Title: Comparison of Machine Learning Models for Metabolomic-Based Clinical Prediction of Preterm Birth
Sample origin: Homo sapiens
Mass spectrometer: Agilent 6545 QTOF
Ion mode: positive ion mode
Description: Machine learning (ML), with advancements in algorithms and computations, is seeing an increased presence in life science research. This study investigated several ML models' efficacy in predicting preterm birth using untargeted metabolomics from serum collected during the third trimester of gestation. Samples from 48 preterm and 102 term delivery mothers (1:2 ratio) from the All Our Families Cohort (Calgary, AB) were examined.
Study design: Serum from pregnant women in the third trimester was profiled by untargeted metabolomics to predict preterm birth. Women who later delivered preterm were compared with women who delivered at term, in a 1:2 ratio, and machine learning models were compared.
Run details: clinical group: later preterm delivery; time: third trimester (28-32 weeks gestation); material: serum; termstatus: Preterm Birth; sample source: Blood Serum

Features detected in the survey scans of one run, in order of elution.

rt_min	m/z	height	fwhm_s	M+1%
8.39	453.179	1.6e3	3	-
8.39	342.176	9.1e2	3	-
8.39	333.166	9.0e2	4	-
8.39	199.093	7.3e2	4	-
8.40	472.302	2.4e3	3	26
8.40	262.144	1.7e3	3	-
8.40	637.411	1.4e3	14	30
8.40	178.581	1.4e3	4	20
8.41	367.172	2.4e3	4	20
8.41	450.320	2.2e3	3	27
8.41	339.153	1.8e3	4	-
8.41	315.135	2.3e3	3	36
8.41	233.153	1.2e3	4	-
8.41	181.039	8.5e2	3	-
8.41	208.099	5.6e2	3	-
8.41	432.309	5.1e2	3	-
8.42	242.069	1.9e3	3	32
8.42	355.079	9.2e2	17	-
8.42	121.028	7.2e2	4	-
8.42	114.502	6.4e2	4	-
8.42	159.525	6.1e2	3	-
8.42	467.166	4.0e3	3	25
8.42	307.048	2.5e3	4	15
8.42	172.052	2.1e3	4	19
8.42	269.172	2.1e3	4	-
8.42	324.038	5.5e2	5	-
8.43	454.281	1.1e3	11	-
8.43	347.182	8.3e2	5	-
8.43	340.023	7.9e2	4	-
8.43	549.360	3.2e3	10	22
8.43	275.161	2.6e3	11	-
8.43	137.523	5.1e2	4	-
8.44	251.127	1.4e3	4	-
8.45	379.208	1.1e3	4	-
8.45	209.117	1.1e3	3	-
8.45	544.404	5.5e2	13	-
8.45	255.099	1.1e3	4	-
8.47	432.268	7.8e2	13	47
8.47	500.378	7.3e2	11	-
8.47	454.783	5.9e2	11	-
8.48	505.333	4.1e3	10	24
8.48	343.208	7.7e2	4	-
8.48	505.278	6.8e2	3	-
8.49	333.203	1.8e3	4	19
8.49	337.161	1.0e3	4	-
8.49	219.174	6.5e2	5	-
8.52	489.302	1.5e3	6	24
8.52	456.352	7.5e2	9	-
8.52	561.359	1.5e3	7	29
8.52	101.949	5.4e2	42	-
8.53	363.177	3.1e3	3	17
8.53	339.177	1.1e3	5	-
8.53	107.950	9.9e2	118	-
8.53	387.235	7.1e2	4	-
8.54	231.136	1.8e3	5	-
8.55	306.207	9.1e2	5	-
8.55	265.572	7.5e2	8	-
8.55	495.127	6.8e2	8	-
8.55	121.089	2.3e3	3	-
8.55	305.172	6.6e2	10	-
8.55	431.260	6.3e2	4	-
8.55	491.299	6.1e2	15	-
8.55	284.221	5.3e2	2	-
8.56	305.208	3.2e3	8	-
8.56	122.096	2.2e3	4	-
8.56	269.208	1.4e3	3	-
8.56	317.172	5.7e2	9	-
8.57	297.178	1.6e3	4	-
8.57	473.145	2.9e3	7	-
8.57	475.286	7.3e2	4	-
8.58	451.163	2.2e3	8	-
8.58	489.110	9.2e2	7	-
8.58	519.312	6.5e2	9	-
8.59	321.166	1.9e3	4	18
8.59	186.186	1.4e3	4	-
8.59	415.210	1.3e3	3	31
8.59	615.380	8.6e2	10	68
8.60	249.145	1.2e3	4	-
8.60	563.338	7.2e2	6	-
8.60	315.156	6.9e2	4	-
8.60	453.167	6.8e2	4	-
8.61	307.187	5.3e2	16	-
8.62	323.146	1.1e3	4	-
8.62	347.182	7.2e2	5	-
8.62	469.287	9.0e2	11	-
8.63	195.583	5.6e2	4	-
8.64	252.123	5.5e2	3	-
8.65	307.223	5.9e2	13	-
8.65	329.004	1.0e3	5	-
8.65	352.984	8.6e2	4	-
8.65	98.984	8.4e2	6	-
8.65	593.869	6.2e2	11	-
8.66	348.989	3.5e3	4	10
8.66	289.177	1.3e3	4	-
8.66	327.007	9.6e2	6	-
8.66	261.145	8.3e2	5	-
8.66	239.125	7.5e2	4	-
8.66	317.135	7.3e2	4	-
8.66	447.273	1.2e3	14	44
8.66	417.223	8.5e2	3	-
8.66	89.008	7.0e2	53	-
8.67	373.255	1.4e3	5	-
8.68	571.355	1.1e3	10	64
8.69	269.172	2.9e3	4	14
8.69	255.195	1.1e3	5	-
8.70	289.200	3.5e3	3	14
8.70	221.151	3.3e3	9	-
8.70	345.202	1.7e3	4	21
8.70	237.184	7.5e2	4	-
8.70	184.591	6.5e2	4	-
8.70	425.260	1.2e3	14	48
8.71	333.202	1.0e3	4	-
8.71	517.276	1.0e3	3	31
8.71	277.141	1.0e3	4	-
8.71	257.175	5.9e2	4	-
8.72	403.248	1.5e3	12	-
8.72	361.257	1.4e3	3	-
8.72	343.247	1.3e3	3	-
8.72	549.843	5.8e2	11	-
8.72	258.279	5.6e2	8	-
8.72	422.783	5.3e2	12	-
8.73	200.106	5.9e2	4	-
8.74	265.141	1.3e3	4	-
8.74	664.423	1.1e3	7	-
8.74	324.216	9.4e2	4	-
8.74	363.177	3.5e3	3	17
8.74	293.135	7.7e2	5	-
8.75	195.583	2.2e3	4	18
8.75	235.166	1.8e3	5	-
8.75	179.107	7.5e2	4	-
8.75	304.299	6.8e2	4	-
8.75	355.148	6.5e2	4	-
8.75	665.437	5.8e2	9	-
8.75	527.329	1.1e3	10	50
8.76	188.070	1.2e3	3	-
8.76	263.158	6.3e2	4	-
8.76	132.080	5.8e2	3	-
8.76	381.737	6.5e2	13	-
8.76	317.172	5.9e2	7	-
8.77	379.172	6.6e2	5	-
8.78	622.420	1.4e3	7	-
8.78	122.096	1.1e3	7	-
8.79	739.479	8.5e2	13	-
8.79	403.749	6.9e2	12	-
8.79	616.461	5.2e2	8	-
8.80	237.146	1.2e3	5	-
8.80	381.234	1.4e3	12	-
8.80	393.285	6.7e2	4	-
8.80	376.258	5.9e2	3	-
8.80	221.117	5.3e2	4	-
8.81	329.229	3.5e3	5	16
8.81	407.182	1.8e3	4	24
8.81	351.215	1.7e3	4	20
8.81	295.153	1.5e3	4	-
8.81	313.164	1.4e3	3	-
8.81	359.221	6.8e2	11	-
8.81	414.283	5.6e2	4	-
8.81	400.770	5.6e2	11	-
8.81	351.110	5.4e2	3	-
8.81	386.252	2.2e3	4	29
8.81	468.307	7.6e2	4	-
8.81	224.603	5.5e2	2	-
8.82	505.316	8.6e2	11	-
8.82	369.226	7.7e2	4	-
8.82	695.454	2.0e3	12	-
8.82	357.202	1.0e3	4	-
8.82	291.192	5.7e2	16	-
8.83	163.586	2.4e3	3	-
8.84	483.302	7.2e2	10	-
8.84	336.164	1.0e3	3	-
8.84	431.260	5.3e2	6	-
8.85	823.377	2.6e3	3	35
8.85	254.100	2.5e3	4	-
8.85	241.572	6.5e2	4	-
8.85	181.076	6.3e2	3	-
8.85	696.457	5.9e2	13	-
8.85	432.250	3.0e3	4	22
8.85	404.219	2.9e3	3	24
8.85	471.144	1.2e3	3	24
8.85	406.165	8.9e2	3	46
8.85	160.562	7.7e2	4	-
8.85	241.070	6.4e2	3	-
8.85	339.213	6.3e2	4	-
8.86	234.148	7.0e2	6	-
8.86	425.148	1.9e3	4	16
8.86	242.573	7.7e2	4	-
8.86	254.602	5.4e2	5	-
8.89	652.430	8.3e2	13	-
8.90	274.180	1.3e3	5	-
8.90	461.288	5.6e2	7	-
8.90	564.347	5.2e2	12	-
8.91	651.428	3.1e3	12	-
8.91	267.192	6.5e2	5	-
8.91	467.192	7.4e2	5	-
8.91	449.213	7.1e2	5	-
8.92	296.162	2.4e3	5	22
8.92	319.187	2.4e3	10	18
8.92	325.161	2.1e3	4	17
8.92	363.177	1.5e3	5	-
8.92	317.172	1.0e3	5	-
8.92	542.835	5.2e2	11	-
8.92	247.167	3.6e3	5	-
8.92	351.177	6.6e2	5	-
8.93	251.198	1.8e3	5	-
8.93	203.102	5.1e2	3	-
8.94	276.195	2.0e3	4	-
8.94	501.176	1.0e3	3	-
8.94	285.146	8.6e2	3	-
8.94	285.106	8.5e2	2	-
8.94	323.182	6.3e2	6	-
8.94	324.149	6.0e2	6	-
8.94	241.119	5.9e2	4	-
8.94	477.161	5.4e2	3	-
8.94	646.472	5.2e2	12	-
8.94	607.402	4.0e3	11	-
8.94	281.208	1.3e3	4	-
8.94	380.254	7.5e2	8	-
8.94	226.951	6.6e2	2	-
8.94	331.150	6.3e2	3	-
8.94	306.206	6.1e2	3	-
8.94	297.110	6.1e2	4	-
8.94	90.976	6.0e2	2	-
8.94	569.328	6.0e2	2	-
8.94	238.111	5.1e2	4	-
8.95	341.156	1.8e3	5	-
8.95	278.208	1.3e3	5	-
8.95	411.202	9.1e2	2	-
8.95	215.095	8.6e2	4	-
8.95	271.086	2.1e3	4	-
8.95	140.068	9.1e2	4	-
8.95	91.007	7.5e2	103	-
8.95	333.166	6.9e2	4	-
8.96	241.177	3.6e3	4	9
8.96	323.146	3.3e3	8	-
8.96	497.270	1.1e3	5	30
8.96	157.083	5.8e2	49	-
8.96	425.214	3.5e3	3	19
8.96	602.445	8.0e2	12	-
8.97	644.401	5.8e2	11	-
8.97	209.189	2.0e3	4	-
8.98	191.179	7.9e2	4	-
8.99	608.404	1.1e3	11	-
8.99	520.321	1.2e3	13	-
8.99	395.230	9.4e2	4	-
8.99	261.145	7.7e2	4	-
8.99	91.054	6.6e2	4	-
8.99	473.263	5.9e2	6	-
8.99	107.085	5.4e2	4	-
9.00	494.252	2.8e3	3	29
9.00	846.440	1.3e3	3	46
9.00	135.080	9.9e2	4	-
9.00	867.369	7.4e2	3	55
9.00	622.388	6.6e2	14	-
9.00	247.596	6.5e2	4	-
9.00	805.411	5.9e2	4	61
9.00	119.086	2.5e3	4	-
9.00	227.083	1.7e3	4	27
9.00	514.315	1.4e3	5	-
9.00	188.143	7.5e2	4	-
9.00	303.192	5.3e2	7	-
9.01	234.148	3.0e3	4	14
9.01	281.138	9.8e2	4	-
9.01	285.203	8.7e2	4	-
9.02	490.289	2.4e3	4	22
9.02	253.631	1.6e3	5	24
9.02	295.189	2.5e3	3	20
9.02	498.308	1.4e3	12	51
9.02	187.586	1.2e3	4	-
9.02	558.419	9.2e2	11	-
9.02	339.153	5.8e2	4	-
9.03	564.378	1.3e3	9	-
9.03	141.590	6.9e2	2	-
9.03	515.316	6.0e2	9	-
9.03	321.202	5.7e2	6	-
9.03	520.822	5.4e2	14	-
9.04	255.193	6.5e2	4	-
9.04	298.177	6.1e2	3	-
9.04	271.130	5.6e2	4	-
9.05	495.127	1.0e3	10	-
9.05	600.375	7.7e2	13	54
9.05	186.185	1.0e3	4	-
9.05	495.830	6.4e2	14	-
9.05	452.166	6.2e2	9	-
9.06	329.229	5.4e2	4	-
9.06	474.319	5.3e2	15	-
9.07	476.295	2.0e3	13	-
9.07	224.143	2.0e3	4	-
9.07	248.169	5.9e2	4	-
9.07	473.145	3.8e3	9	17
9.07	473.817	9.2e2	13	71
9.07	239.162	5.9e2	5	-
9.07	507.120	5.3e2	11	-
9.08	451.163	2.7e3	9	-
9.08	122.096	2.4e3	7	-
9.08	476.796	8.5e2	13	-
9.08	265.572	8.5e2	10	-
9.09	619.401	1.0e3	7	42
9.09	134.096	6.7e2	6	-
9.09	198.185	5.6e2	5	-
9.10	238.170	2.3e3	6	-
9.10	121.088	2.0e3	5	-
9.10	578.362	7.2e2	13	56
9.10	239.143	6.1e2	4	-
9.10	454.282	2.7e3	12	-
9.10	279.193	2.0e3	6	17
9.10	217.162	5.6e2	4	-
9.11	251.163	1.2e3	4	-
9.11	275.161	8.9e2	7	-
9.11	405.223	7.1e2	4	-
9.11	547.344	1.2e3	6	32
9.12	335.218	1.1e3	8	-
9.12	514.393	8.9e2	10	-
9.12	333.166	5.6e2	6	-
9.12	307.223	1.7e3	6	-
9.12	274.180	1.3e3	3	-
9.12	451.803	9.9e2	13	-
9.13	323.146	2.3e3	5	17
9.13	198.601	1.1e3	4	-
9.13	220.133	6.3e2	3	-
9.14	454.783	1.2e3	12	-
9.14	292.190	6.5e2	6	-
9.15	329.207	8.2e2	7	-
9.15	556.349	5.9e2	13	-
9.16	494.322	1.6e3	4	31
9.16	266.638	5.6e2	4	-
9.16	425.213	5.5e2	6	-
9.16	279.155	5.3e2	12	-
9.17	278.639	1.2e3	4	-
9.17	411.198	9.0e2	8	-
9.17	255.156	6.8e2	6	-
9.17	516.305	6.3e2	5	-
9.17	335.161	2.8e3	3	18
9.17	540.304	1.3e3	4	-
9.18	432.268	2.7e3	14	13
9.18	429.790	1.1e3	13	-
9.18	327.213	5.2e2	5	-
9.19	470.367	7.3e2	9	-
9.20	432.770	1.2e3	12	-
9.20	534.336	6.3e2	13	-
9.20	445.198	6.0e2	14	-
9.21	495.189	3.0e3	3	18
9.21	542.323	2.7e3	4	28
9.21	512.216	2.0e3	3	16
9.21	540.247	1.2e3	4	27
9.21	564.305	1.0e3	4	-
9.21	722.464	6.7e2	8	-
9.21	430.292	5.6e2	11	-
9.21	324.141	1.5e3	4	-
9.21	407.778	9.9e2	13	-
9.21	258.185	5.5e2	4	-
9.21	317.172	5.1e2	10	-
9.22	797.521	9.8e2	11	-
9.22	235.167	8.3e2	11	-
9.22	290.638	7.7e2	5	-
9.22	615.381	5.8e2	14	-
9.22	593.870	5.5e2	11	-
9.22	467.260	3.7e3	3	22
9.22	365.171	1.1e3	5	-
9.22	445.278	6.1e2	3	-
9.23	319.187	2.0e3	4	17
9.23	337.234	1.1e3	4	-
9.23	251.101	7.0e2	4	-
9.24	356.279	1.1e3	4	-
9.25	410.256	3.0e3	13	41
9.26	397.255	9.0e2	3	-
9.26	278.175	7.2e2	4	-
9.26	78.998	7.1e2	63	-
9.26	411.258	5.3e2	10	-
9.27	439.229	1.1e3	4	23
9.27	452.276	5.9e2	4	-
9.27	191.179	6.1e2	4	-
9.27	265.156	5.6e2	5	-
9.28	272.258	7.6e2	5	-
9.28	754.498	6.8e2	12	-
9.28	244.226	9.1e2	4	-
9.28	306.211	5.8e2	5	-
9.28	512.323	5.5e2	13	47
9.29	593.367	9.7e2	13	-
9.29	571.856	8.0e2	11	45
9.29	753.495	2.0e3	11	-
9.30	305.208	3.1e3	4	-
9.30	295.189	1.4e3	4	-
9.30	351.156	9.3e2	4	-
9.30	153.591	7.3e2	4	-
9.30	568.877	7.1e2	13	-
9.30	330.227	6.4e2	4	-
9.31	388.242	2.7e3	12	34
9.31	279.098	2.0e3	4	19
9.31	325.197	1.2e3	4	-
9.31	313.200	6.5e2	4	-
9.31	200.201	5.6e2	2	-
9.31	571.355	1.3e3	12	-
9.31	358.258	7.6e2	4	-
9.31	199.169	5.9e2	4	-
9.33	679.459	3.3e3	7	27
9.34	431.297	3.1e3	7	20
9.34	383.165	6.8e2	7	-
9.34	546.864	8.1e2	13	62
9.34	104.106	5.3e2	6	-
9.35	266.639	3.5e3	4	28
